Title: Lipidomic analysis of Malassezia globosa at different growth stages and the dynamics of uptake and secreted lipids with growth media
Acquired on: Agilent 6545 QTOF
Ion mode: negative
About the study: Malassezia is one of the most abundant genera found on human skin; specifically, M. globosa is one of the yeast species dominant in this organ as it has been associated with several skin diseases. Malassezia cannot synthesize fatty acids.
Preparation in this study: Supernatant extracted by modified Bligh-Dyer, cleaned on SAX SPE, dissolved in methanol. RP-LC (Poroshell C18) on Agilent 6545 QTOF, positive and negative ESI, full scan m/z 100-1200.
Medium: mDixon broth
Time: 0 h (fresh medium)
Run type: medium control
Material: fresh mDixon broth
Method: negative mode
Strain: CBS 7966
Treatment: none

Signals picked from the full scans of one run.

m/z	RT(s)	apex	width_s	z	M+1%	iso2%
146.966	39	5.4e3	1	-	-	-
129.976	39	4.9e3	6	-	-	-
146.966	44	5.6e3	2	-	-	-
159.009	44	4.7e3	2	-	-	-
158.012	45	3.1e3	2	-	-	-
133.009	45	3.7e3	2	-	-	-
132.013	45	3.3e3	2	-	-	-
229.021	47	6.7e3	3	1	16	-
196.994	47	3.5e3	4	-	-	-
288.988	47	4.0e3	3	1	19	-
462.287	48	4.1e3	3	1	32	-
187.098	49	4.3e3	3	-	-	-
561.018	49	3.0e3	3	1	29	30
559.020	49	3.5e3	3	-	-	-
194.046	49	3.1e3	3	-	-	-
136.862	50	5.3e3	13	-	-	-
374.001	50	3.6e3	3	-	-	-
152.035	50	1.5e4	3	1	12	-
651.005	50	1.4e4	2	1	48	-
374.997	50	1.3e4	4	1	37	68
435.000	50	1.2e4	4	-	-	-
348.999	50	9.0e3	5	1	24	53
325.000	50	8.9e3	3	1	20	-
303.003	50	8.2e3	4	1	31	20
151.027	50	5.5e3	3	-	-	-
257.034	50	5.4e3	3	-	-	-
665.028	50	4.4e3	3	1	45	61
121.030	50	4.3e3	3	-	-	-
650.008	50	3.2e3	2	-	-	-
321.006	50	9.1e4	3	1	12	63
653.002	50	1.7e4	2	1	32	51
134.865	50	1.3e4	29	-	-	-
436.997	50	8.3e3	4	1	21	24
347.002	50	6.5e3	4	-	-	-
201.114	50	6.4e3	3	1	17	-
384.001	50	6.1e3	4	1	18	79
437.012	50	5.1e3	4	1	30	39
348.003	50	4.4e3	3	-	-	-
356.982	51	5.4e3	3	1	17	97
391.010	51	2.9e3	3	-	-	-
464.303	51	2.2e4	2	1	27	7
112.986	51	1.5e4	11	-	-	-
132.868	51	1.2e4	28	-	-	-
213.113	51	4.2e3	2	1	15	-
451.272	52	1.3e4	2	1	29	6
405.266	52	1.2e4	2	1	24	-
448.307	52	1.4e4	3	1	27	6
362.970	52	6.8e3	4	1	28	19
968.005	53	4.2e3	44	-	-	-
446.293	54	6.9e4	3	1	28	-
215.129	54	7.0e3	3	1	9	-
893.590	54	4.1e3	2	1	54	-
421.260	54	4.3e3	3	1	35	-
509.289	54	2.9e3	2	1	34	-
854.580	54	2.2e4	2	1	52	21
227.129	54	1.1e4	2	1	15	-
407.283	55	4.6e5	3	1	40	6
815.570	55	1.8e5	2	1	51	14
453.287	55	1.3e5	2	1	29	5
443.258	55	1.7e4	3	1	29	33
451.289	55	8.7e3	3	1	33	-
470.277	55	8.7e3	3	1	32	9
325.185	55	7.9e3	3	1	23	19
837.551	55	7.3e3	2	1	51	16
311.169	55	6.7e3	3	1	24	10
841.566	55	6.6e3	2	1	54	41
733.474	55	5.0e3	2	1	48	17
859.576	55	4.2e3	2	1	52	-
265.149	55	3.5e3	3	-	-	-
139.007	55	3.1e3	3	-	-	-
339.201	55	6.0e3	2	1	25	19
468.979	55	3.3e3	3	1	39	36
293.180	55	2.9e3	3	-	-	-
329.235	56	5.6e4	2	1	21	3
430.297	57	7.6e3	2	1	28	-
229.145	57	6.3e3	3	1	19	-
506.313	57	6.0e3	2	1	47	-
241.145	59	8.8e3	3	1	18	-
897.623	59	2.0e4	2	1	63	21
919.604	59	3.0e3	2	1	62	34
925.618	60	3.3e3	4	1	52	23
882.575	60	5.8e3	2	1	57	21
339.201	60	5.0e3	3	1	22	-
405.268	61	4.8e5	3	1	42	-
811.539	61	2.1e5	2	1	50	15
854.580	61	2.0e4	2	1	60	22
837.535	61	9.8e3	2	1	54	27
476.303	61	9.8e3	2	1	26	-
441.243	61	9.7e3	2	1	34	36
833.519	61	6.9e3	2	1	45	18
311.170	61	6.6e3	3	1	23	-
449.274	61	5.2e3	4	1	34	-
468.262	61	3.0e3	2	1	26	-
325.185	61	7.6e3	3	1	23	-
265.148	61	3.7e3	3	-	-	-
327.219	61	3.6e3	5	-	-	-
508.329	61	3.5e3	2	1	29	-
451.272	61	9.6e4	3	1	28	6
452.301	61	5.9e3	3	-	-	-
841.548	61	4.5e3	2	1	52	16
158.012	62	3.9e3	5	-	-	-
788.517	62	3.8e3	4	1	50	26
774.500	62	6.4e3	3	1	65	20
760.485	62	5.4e3	3	1	47	22
897.624	63	2.1e5	2	1	54	16
435.277	63	2.7e4	3	1	27	6
511.304	63	1.4e4	3	1	35	7
905.609	63	7.9e3	3	1	55	18
448.310	63	4.7e5	3	1	47	8
564.315	63	4.3e3	3	1	32	29
492.315	63	1.1e4	3	1	32	21
919.604	63	6.6e3	3	1	59	-
563.315	63	4.5e3	2	-	-	-
562.304	64	7.3e3	4	-	-	-
432.313	64	3.8e3	2	1	25	-
243.160	64	3.5e3	3	1	17	-
311.224	65	3.3e3	7	-	-	-
253.145	66	3.5e3	3	1	14	-
187.134	66	6.8e3	2	1	15	-
451.308	69	3.4e3	3	1	30	-
433.261	70	4.0e4	3	1	27	-
462.324	70	1.1e4	3	1	31	-
385.239	70	5.2e3	3	1	37	-
435.277	71	7.6e4	3	1	27	-
465.323	71	3.1e3	4	-	-	-
871.558	71	3.3e3	2	1	58	36
481.282	71	3.3e4	3	1	31	7
248.972	72	3.3e3	29	-	-	-
437.292	73	2.9e4	2	1	26	8
391.286	73	2.1e4	2	1	22	3
476.303	73	1.3e4	2	1	31	7
479.267	73	3.8e3	2	1	27	-
799.574	74	9.0e3	2	1	46	21
719.458	74	4.5e3	5	1	52	13
265.149	74	3.2e3	6	-	-	-
837.551	74	1.2e4	5	1	56	-
452.291	74	4.2e3	5	-	-	-
545.289	74	3.2e3	4	1	39	-
841.567	74	1.7e4	4	1	52	82
747.489	74	3.0e3	5	-	-	-
815.577	75	5.0e5	4	-	-	-
859.577	75	1.0e4	4	1	53	18
407.288	75	5.0e5	5	-	-	-
816.577	75	4.9e5	4	1	59	12
453.288	75	4.4e5	4	1	37	6
408.286	75	4.2e5	4	1	21	3
443.259	75	9.5e4	3	1	27	33
815.685	75	7.4e4	1	-	-	-
407.362	75	7.3e4	2	-	-	-
407.390	75	6.3e4	3	-	-	-
840.569	75	4.5e3	5	-	-	-
479.283	75	3.0e3	4	1	39	-
470.277	75	5.3e4	3	1	26	5
311.170	75	7.7e3	6	1	21	-
701.465	75	6.5e3	3	1	49	16
1231.844	75	6.2e3	4	1	73	33
733.474	75	4.5e3	5	1	49	-
521.276	75	4.5e3	5	-	-	-
505.252	75	3.2e3	3	1	30	-
293.178	76	8.1e3	4	1	22	-
462.324	76	9.4e3	3	1	28	8
451.289	76	8.0e3	6	-	-	-
567.284	76	3.0e3	4	1	56	-
325.185	77	8.3e3	6	1	24	-
339.201	77	5.3e3	6	-	-	-
539.298	77	4.4e3	3	1	45	20
133.009	77	4.0e3	3	-	-	-
476.303	77	5.4e4	2	1	30	5
884.591	77	2.9e4	2	1	53	21
898.606	77	2.9e3	2	1	49	22
159.008	77	6.0e3	4	-	-	-
158.012	77	3.7e3	6	-	-	-
313.239	78	6.8e3	7	-	-	-
405.265	79	3.8e3	3	-	-	-
311.224	79	8.2e3	4	1	27	-
287.224	81	3.3e3	4	1	20	-
490.319	82	8.4e3	3	1	29	-
389.271	82	7.9e3	3	1	40	-
476.321	82	4.2e3	3	1	32	29
432.313	83	1.5e5	3	1	27	5
435.277	83	1.7e4	4	1	27	-
865.633	83	1.1e4	2	1	54	18
495.309	83	6.6e3	3	1	32	10
546.307	83	4.5e3	3	-	-	-
437.292	84	1.4e4	3	1	30	7
391.287	84	8.4e4	4	1	27	4
1033.988	84	7.7e4	23	-	-	-
435.294	84	4.3e3	2	-	-	-
248.972	84	3.5e3	44	-	-	-
492.334	84	3.4e3	3	1	42	-
966.001	86	1.1e5	23	1	20	-
389.271	88	6.9e3	3	1	33	-
215.166	89	5.4e3	3	1	15	-
119.036	91	4.7e3	22	-	-	-
170.833	92	3.0e3	37	-	-	-
333.208	92	8.3e3	3	1	33	-
265.149	93	4.5e4	2	1	15	5
277.145	93	4.4e4	3	1	17	3
492.334	93	2.3e4	2	1	28	7
471.253	93	1.5e4	3	1	35	40
